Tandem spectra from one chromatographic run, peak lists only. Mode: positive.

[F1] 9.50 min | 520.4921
105.0690 / 666
123.0832 / 458
124.0417 / 444
140.0437 / 416
159.1219 / 430
179.1033 / 430
187.0299 / 416
197.0914 / 569
198.1272 / 416
235.0966 / 708
255.2356 / 458
267.1202 / 500
293.1499 / 472
346.9203 / 416
349.1601 / 472
396.1613 / 458
517.3156 / 999
517.3781 / 486

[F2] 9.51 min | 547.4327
95.0808 / 22
121.1019 / 22
263.1616 / 999
264.1658 / 149
265.1687 / 22
298.3446 / 22
383.3183 / 29
547.4318 / 162

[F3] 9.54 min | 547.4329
107.0851 / 23
217.1166 / 36
263.1616 / 999
264.1644 / 199
265.1656 / 31
281.1719 / 25
298.3443 / 23
547.4335 / 134

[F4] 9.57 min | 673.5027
120.9866 / 94
147.0276 / 97
207.1411 / 92
283.2625 / 205
319.2173 / 128
333.1659 / 255
335.1788 / 130
353.1570 / 113
361.2321 / 132
363.2131 / 104
389.2255 / 451
390.2375 / 262
431.2714 / 144
553.3840 / 97
671.4002 / 109
671.4943 / 172
671.5107 / 180
673.5004 / 999

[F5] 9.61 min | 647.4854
153.1133 / 81
179.0712 / 83
190.0212 / 83
219.1358 / 81
233.0692 / 83
275.1869 / 91
291.2145 / 91
307.1930 / 83
317.1742 / 268
318.1725 / 86
347.2154 / 88
363.2127 / 91
375.2482 / 96
385.8651 / 86
583.4262 / 86
645.4583 / 287
645.4965 / 206
647.4841 / 999

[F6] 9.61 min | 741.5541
87.0428 / 135
129.0891 / 49
151.1089 / 52
163.1131 / 79
167.1066 / 82
222.1412 / 54
237.2204 / 52
283.2242 / 79
283.2621 / 999
284.2658 / 279
311.2928 / 423
312.3003 / 87
347.2431 / 50
377.2148 / 53
399.2097 / 61
430.2698 / 54
457.3067 / 57
720.4586 / 62

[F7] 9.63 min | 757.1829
111.0797 / 47
139.1494 / 44
169.1213 / 44
177.1128 / 69
239.2327 / 79
283.2630 / 999
284.2663 / 253
319.2307 / 63
351.1650 / 45
377.2187 / 45
431.2820 / 49
443.2363 / 68
447.2679 / 63
471.2849 / 61
666.8646 / 44
754.0562 / 45
754.5596 / 48
755.4730 / 48

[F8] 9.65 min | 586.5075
85.0661 / 26
87.9742 / 25
115.0775 / 26
123.0411 / 29
123.0654 / 29
183.0449 / 26
207.1210 / 24
209.1177 / 24
261.1495 / 27
327.2490 / 26
343.2170 / 24
438.7852 / 29
448.3689 / 26
583.4208 / 38
583.4894 / 999
583.5599 / 29
584.4941 / 782
586.5002 / 60

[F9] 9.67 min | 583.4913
105.0699 / 7
111.0810 / 7
121.1030 / 8
122.1044 / 7
125.0977 / 8
135.0067 / 7
159.1146 / 9
212.0921 / 7
233.1183 / 7
261.1511 / 7
271.0898 / 9
283.2611 / 14
304.9255 / 9
363.1790 / 9
371.2155 / 7
529.2520 / 7
581.4781 / 19
583.4918 / 999

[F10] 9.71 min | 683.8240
117.0904 / 167
119.0843 / 80
133.0843 / 80
151.1135 / 83
161.0951 / 72
167.1063 / 92
175.1341 / 172
207.1302 / 79
233.1757 / 91
283.2625 / 999
284.2684 / 219
291.2197 / 75
361.2413 / 75
371.2376 / 88
375.2192 / 82
399.2127 / 80
401.2299 / 112
431.2792 / 79

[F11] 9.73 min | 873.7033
87.0463 / 92
157.1011 / 76
197.0803 / 132
283.2624 / 170
307.2606 / 118
308.2695 / 92
311.2961 / 126
533.4148 / 98
586.3434 / 78
830.5439 / 78
843.5707 / 116
869.6139 / 116
869.6695 / 78
870.6098 / 112
870.6702 / 146
871.6373 / 243
871.6597 / 203
873.7009 / 999

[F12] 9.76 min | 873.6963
117.0919 / 60
125.0950 / 55
175.1327 / 66
181.0816 / 81
221.1090 / 54
233.0497 / 65
283.2554 / 112
311.2949 / 146
365.2679 / 92
395.3680 / 60
477.2138 / 55
531.4926 / 63
563.3831 / 57
680.5978 / 57
817.5820 / 55
870.6469 / 81
871.6626 / 251
873.6962 / 999

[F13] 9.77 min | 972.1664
83.0503 / 40
89.0598 / 72
97.1034 / 39
159.0838 / 41
163.1484 / 46
179.1055 / 49
193.1244 / 46
283.2619 / 999
284.2657 / 85
307.1470 / 41
327.1357 / 42
331.3019 / 50
350.2046 / 41
415.3415 / 40
536.3564 / 41
899.6678 / 47
969.6805 / 55
972.1682 / 53

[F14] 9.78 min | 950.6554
99.0440 / 48
109.0016 / 32
117.0901 / 65
133.0844 / 74
166.0891 / 33
175.0981 / 45
208.1393 / 39
255.2334 / 40
281.2464 / 37
283.2611 / 999
284.2654 / 156
311.2915 / 79
327.2865 / 40
329.1768 / 38
948.1597 / 67
948.6642 / 34
948.7071 / 63
950.6491 / 42

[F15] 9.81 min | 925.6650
85.0991 / 40
87.0440 / 44
133.0851 / 32
177.1114 / 67
193.1201 / 35
281.2502 / 33
283.2617 / 999
284.2656 / 140
311.2957 / 64
327.2883 / 41
371.3260 / 35
421.2330 / 39
513.3459 / 33
643.4030 / 35
921.5346 / 38
922.6431 / 38
923.1346 / 41
925.6567 / 56

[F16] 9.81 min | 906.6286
117.0902 / 30
133.0847 / 47
177.1113 / 29
221.1405 / 35
239.2338 / 27
255.0602 / 31
281.2409 / 28
283.2621 / 999
283.3109 / 33
284.2656 / 168
285.2671 / 41
333.1853 / 30
371.3178 / 27
392.7947 / 36
903.6260 / 27
904.6618 / 30
904.7269 / 31
906.6207 / 64

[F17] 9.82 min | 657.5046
93.0723 / 80
137.0572 / 86
166.1150 / 76
197.1135 / 113
225.1129 / 76
261.0745 / 143
283.2626 / 82
315.1501 / 137
317.1711 / 999
318.1787 / 171
345.2033 / 92
347.2215 / 177
361.2348 / 378
362.2416 / 181
373.2405 / 111
587.4562 / 143
655.5936 / 82
657.5043 / 502

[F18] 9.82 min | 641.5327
177.1118 / 61
215.1271 / 68
233.0336 / 66
283.2635 / 110
284.2634 / 69
297.2569 / 61
311.2943 / 155
312.3036 / 85
313.1672 / 71
317.1717 / 105
327.1910 / 62
333.1982 / 73
337.2185 / 71
377.2086 / 68
388.8578 / 64
544.4722 / 61
639.5144 / 157
641.5291 / 999

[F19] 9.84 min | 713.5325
127.0793 / 40
149.1300 / 47
223.0819 / 45
283.2626 / 50
285.1833 / 40
289.2163 / 40
311.2893 / 101
370.1834 / 46
401.2297 / 999
402.2329 / 157
403.2365 / 47
431.2762 / 95
469.3171 / 40
623.4446 / 51
644.5154 / 61
690.8043 / 45
711.5182 / 59
713.5318 / 474

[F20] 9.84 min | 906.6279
87.0465 / 49
157.1236 / 83
170.0294 / 41
177.1134 / 108
264.1827 / 60
281.2532 / 43
283.2632 / 999
284.2666 / 219
327.2769 / 55
341.2426 / 46
587.3915 / 42
839.6262 / 42
902.7185 / 51
903.6535 / 55
903.7119 / 50
904.6185 / 47
904.6846 / 71
906.6187 / 76

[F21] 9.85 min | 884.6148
123.1155 / 25
133.0890 / 32
177.1087 / 38
221.1401 / 24
227.2008 / 21
259.1638 / 21
283.2624 / 999
284.2648 / 224
285.2662 / 29
333.1869 / 27
377.2145 / 28
411.3488 / 22
415.3417 / 27
421.2425 / 34
880.6083 / 43
881.6371 / 23
882.6511 / 24
884.6115 / 51

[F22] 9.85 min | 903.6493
151.0721 / 105
155.1105 / 73
157.1230 / 117
158.0935 / 88
167.1692 / 67
255.2375 / 78
263.1770 / 115
283.2625 / 999
284.2639 / 189
301.2534 / 94
309.1717 / 67
327.2861 / 99
349.2498 / 90
377.2209 / 134
587.3505 / 73
901.6802 / 73
902.0974 / 103
903.6433 / 111

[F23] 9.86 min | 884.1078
89.0562 / 64
124.0857 / 45
133.0917 / 52
134.0892 / 36
177.1139 / 88
185.1172 / 38
283.2622 / 999
284.2646 / 285
302.2355 / 38
311.2989 / 76
327.2876 / 42
329.1489 / 41
333.1912 / 44
437.1680 / 38
506.6720 / 39
674.4972 / 39
881.6330 / 34
884.1078 / 40

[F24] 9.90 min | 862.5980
89.0584 / 41
95.0830 / 41
109.1005 / 35
161.0971 / 36
222.1272 / 35
239.2333 / 56
283.2624 / 999
283.3244 / 41
284.2677 / 238
285.2030 / 40
311.2970 / 59
313.2605 / 37
333.1943 / 52
349.2827 / 43
351.2170 / 41
455.2976 / 36
587.3858 / 36
859.6195 / 55

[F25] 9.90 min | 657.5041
120.0835 / 58
148.0108 / 69
181.0778 / 63
205.1109 / 70
311.1932 / 58
311.2963 / 72
315.1565 / 171
316.1583 / 66
317.1719 / 999
318.1292 / 58
318.1757 / 246
318.9609 / 58
319.1807 / 88
345.2037 / 110
370.2058 / 58
654.5274 / 113
655.4879 / 135
657.5067 / 180

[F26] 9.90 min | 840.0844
89.0557 / 55
95.0869 / 34
133.0847 / 36
177.1138 / 37
231.1949 / 31
255.2319 / 33
269.2525 / 31
281.2450 / 37
283.2621 / 999
284.2661 / 203
285.2690 / 55
311.2876 / 39
333.1877 / 30
334.1957 / 31
413.2704 / 36
452.2902 / 44
768.4677 / 30
837.6085 / 34

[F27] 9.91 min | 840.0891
89.0568 / 38
133.0855 / 53
199.0928 / 34
221.1400 / 31
239.2339 / 56
255.2300 / 31
283.2634 / 999
284.2663 / 274
285.2719 / 44
311.2976 / 57
347.2545 / 34
353.2511 / 31
377.2147 / 88
447.2866 / 34
499.3261 / 39
529.3425 / 34
837.6357 / 40
840.0953 / 36

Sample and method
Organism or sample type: Homo sapiens
Acquired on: maXis
Time: clinic visit
Material: face skin swab
Method: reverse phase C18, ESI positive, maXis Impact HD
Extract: methanol 100%
Side: Left
Treatment: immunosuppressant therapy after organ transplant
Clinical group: transplant recipients, chronic illness
Study: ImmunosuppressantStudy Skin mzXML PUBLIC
